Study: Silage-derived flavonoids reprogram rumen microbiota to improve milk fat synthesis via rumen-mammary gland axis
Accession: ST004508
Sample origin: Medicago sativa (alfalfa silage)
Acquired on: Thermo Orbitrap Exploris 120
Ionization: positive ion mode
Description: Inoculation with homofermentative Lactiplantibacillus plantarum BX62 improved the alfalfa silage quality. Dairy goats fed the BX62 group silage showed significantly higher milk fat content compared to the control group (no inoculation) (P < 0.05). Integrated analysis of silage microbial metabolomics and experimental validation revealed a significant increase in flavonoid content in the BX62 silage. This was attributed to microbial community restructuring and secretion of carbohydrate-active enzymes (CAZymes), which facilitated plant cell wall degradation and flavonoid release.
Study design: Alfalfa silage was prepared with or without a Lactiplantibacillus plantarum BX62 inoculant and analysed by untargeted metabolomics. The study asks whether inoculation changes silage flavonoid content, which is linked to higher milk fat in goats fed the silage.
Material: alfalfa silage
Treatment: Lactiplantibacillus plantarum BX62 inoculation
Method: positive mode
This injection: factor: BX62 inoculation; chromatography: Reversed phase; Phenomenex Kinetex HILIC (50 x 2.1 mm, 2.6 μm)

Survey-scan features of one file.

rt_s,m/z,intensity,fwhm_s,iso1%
281,377.3047,1.9e6,4,-
281,531.3657,1.9e6,3,-
281,415.2822,1.8e6,3,-
281,175.1479,1.7e6,4,-
281,485.3243,1.6e6,4,-
281,225.1847,1.6e6,3,-
281,491.3729,1.5e6,4,-
281,185.1533,1.5e6,3,-
281,189.1636,1.5e6,3,-
281,454.3529,1.5e6,3,-
281,401.2665,1.3e6,3,-
281,197.1534,1.3e6,4,-
281,447.2718,1.3e6,4,-
281,543.3291,1.2e6,3,-
281,641.4034,1.2e6,4,47
282,597.5092,6.2e6,3,38
282,665.2970,5.1e6,2,40
282,357.2998,4.6e6,4,-
282,409.2930,3.6e6,3,-
282,625.2630,3.5e6,4,35
282,469.3661,2.5e6,3,31
282,699.4447,2.2e6,3,49
282,462.2620,2.2e6,2,35
282,207.1741,2.2e6,3,-
282,321.2783,2.1e6,4,-
282,211.1690,1.9e6,3,-
282,599.4112,1.9e6,15,-
282,417.2984,1.9e6,8,-
282,431.3790,1.8e6,13,-
282,163.1228,1.7e6,51,-
282,525.3931,1.7e6,3,-
282,179.1428,1.7e6,3,-
282,97.1010,1.6e6,3,-
282,709.4775,1.6e6,3,52
282,529.3507,1.6e6,3,-
282,463.3040,1.2e6,8,-
282,395.2560,1.2e6,3,-
282,394.2937,1.2e6,4,-
282,280.2633,8.3e6,3,20
282,423.2509,2.6e6,2,-
282,923.4997,2.4e6,6,61
282,464.2770,2.1e6,4,-
282,413.3021,1.6e6,4,-
282,462.3219,1.6e6,4,-
282,657.3976,1.3e6,6,-
282,635.4157,1.2e6,6,-
282,432.3089,7.9e6,4,23
282,774.5931,3.0e6,4,44
282,440.2798,2.6e6,4,31
282,400.3420,2.4e6,4,-
282,757.5663,2.1e6,3,57
282,74.0600,2.0e6,2,-
282,421.2560,1.4e6,4,-
282,779.5493,1.3e6,4,-
282,355.2459,1.2e6,3,-
283,372.3108,2.4e6,4,24
283,608.2072,1.6e6,3,-
284,424.2848,8.8e6,4,36
284,639.2816,3.3e6,3,42
284,287.2216,2.5e6,3,-
284,344.2781,2.4e6,3,24
284,354.2632,2.1e6,3,-
284,876.6624,1.5e6,3,43
284,455.3850,1.3e6,3,-
284,629.2372,5.3e6,4,45
284,468.2960,1.4e6,3,-
284,639.3180,3.1e6,3,40
285,595.2555,5.7e6,3,47
285,394.3067,4.5e6,3,-
285,393.2613,2.5e6,3,19
285,393.2786,9.3e6,3,27
285,345.2998,8.7e6,3,20
285,730.5681,8.2e6,3,41
285,375.2680,7.1e6,3,34
285,309.2787,6.4e6,3,25
285,344.2559,5.6e6,3,24
285,713.5410,4.3e6,3,44
285,735.5233,4.1e6,3,47
285,327.2893,3.3e6,3,-
285,388.3055,2.8e6,5,30
285,368.2855,1.7e6,3,-
285,397.2738,1.3e6,9,-
285,338.2686,4.0e6,5,28
285,356.2793,3.4e6,4,25
285,437.2664,2.1e6,3,30
286,333.2400,4.9e6,3,22
286,311.2581,2.2e6,3,-
286,460.3433,1.4e6,3,-
286,341.2686,5.6e6,3,19
286,832.6353,4.1e6,3,39
286,408.3101,2.3e6,5,26
286,837.5904,1.8e6,3,40
286,811.4472,1.6e6,7,51
286,349.2524,1.5e6,3,-
286,214.2165,1.5e6,2,-
286,428.3003,1.3e6,5,39
286,243.2106,1.3e6,4,-
287,653.2966,7.2e6,3,45
287,259.2054,5.2e6,3,17
287,257.1898,3.1e6,3,-
287,420.2743,2.8e6,3,25
287,383.2790,2.2e6,3,-
287,241.1948,1.6e6,3,-
287,431.3521,1.5e6,19,44
287,287.2363,1.2e6,4,-
287,74.0600,4.1e6,2,-
287,359.1981,3.5e6,3,28
287,368.3162,3.4e6,4,26
287,663.4601,3.2e6,2,31
287,576.4993,2.9e6,15,37
287,353.3048,2.6e6,3,-
287,815.6082,2.0e6,3,44
287,249.1847,1.8e6,3,-
287,551.2655,1.5e6,3,-
287,627.5001,1.4e6,2,-
287,121.1222,1.4e6,103,-
287,934.7021,1.2e6,3,50
287,330.3001,6.9e6,4,20
287,303.2319,5.1e6,4,23
287,172.1330,3.8e6,5,-
287,459.3445,1.8e6,4,37
287,436.3062,1.6e6,3,-
287,452.3371,1.5e6,3,-
287,361.2141,1.4e6,3,-
288,361.2349,8.4e6,5,20
288,367.2630,1.4e6,3,-
288,348.2894,1.4e6,3,-
288,263.2006,1.4e6,3,-
288,278.2477,6.6e6,5,18
288,441.3373,3.5e6,3,29
288,526.4476,1.7e6,6,40
288,702.3544,1.4e6,6,-
288,310.2734,1.3e6,3,-
288,426.3582,1.3e6,4,-
289,336.2531,5.9e6,6,22
289,696.3952,3.5e6,7,-
289,510.3771,1.3e6,5,-
289,788.6093,6.6e6,3,45
289,771.5820,4.1e6,3,51
289,793.5644,3.4e6,3,48
289,439.3574,2.9e6,3,33
289,829.5068,2.8e6,3,49
289,389.2663,2.6e6,3,23
289,419.3147,2.1e6,7,-
289,409.2944,1.9e6,4,-
289,824.5513,1.3e6,2,60
289,454.3534,1.2e6,10,-
289,398.3265,8.8e6,4,25
289,771.5047,5.9e6,3,49
289,380.3156,5.8e6,3,25
289,609.4516,2.5e6,3,39
289,354.2997,2.4e6,5,25
289,627.4234,1.9e6,9,-
289,420.3071,1.8e6,3,44
289,372.2742,1.4e6,4,-
290,701.3509,3.3e6,6,-
290,890.6774,2.4e6,3,52
290,287.0548,1.7e6,7,-
290,437.3273,1.6e6,3,41
290,895.6331,1.3e6,3,56
290,873.6512,1.2e6,4,51
290,488.3624,1.7e6,3,62
290,697.3983,1.4e6,6,-
290,485.3375,1.9e6,3,37
290,496.8762,1.3e6,3,74
290,589.4464,1.2e6,11,-
290,569.4213,1.2e6,15,-
291,426.3006,5.1e6,4,36
291,457.3311,4.8e6,10,30
291,651.2817,4.0e6,3,43
291,411.3263,4.0e6,5,-
291,76.0392,3.3e6,6,-
291,599.4459,2.7e6,8,-
291,87.0915,2.5e6,3,-
291,88.0755,2.0e6,20,-
291,466.2931,1.9e6,4,-
291,145.1334,1.8e6,5,-
291,625.4467,1.6e6,5,44
291,144.1381,1.5e6,3,-
291,104.1068,1.5e6,2,-
291,429.3190,1.5e6,3,-
291,101.0708,1.5e6,4,-
291,529.3517,1.4e6,4,-
291,142.1225,1.4e6,2,-
291,496.3403,1.2e6,3,-
291,393.2787,3.9e6,3,29
291,398.3056,2.6e6,3,35
291,253.2524,2.3e6,3,-
292,433.3310,4.4e6,3,-
292,410.3264,3.8e6,3,-
292,449.3252,2.1e6,3,-
292,678.4947,1.8e6,3,40
292,385.3426,1.5e6,3,-
292,625.2652,3.6e6,4,44
292,503.3368,3.4e6,10,36
292,556.4211,3.4e6,5,29
292,103.0864,3.3e6,3,-
292,592.2916,2.7e6,2,-
292,683.4491,2.5e6,3,43
292,530.3482,2.4e6,2,-
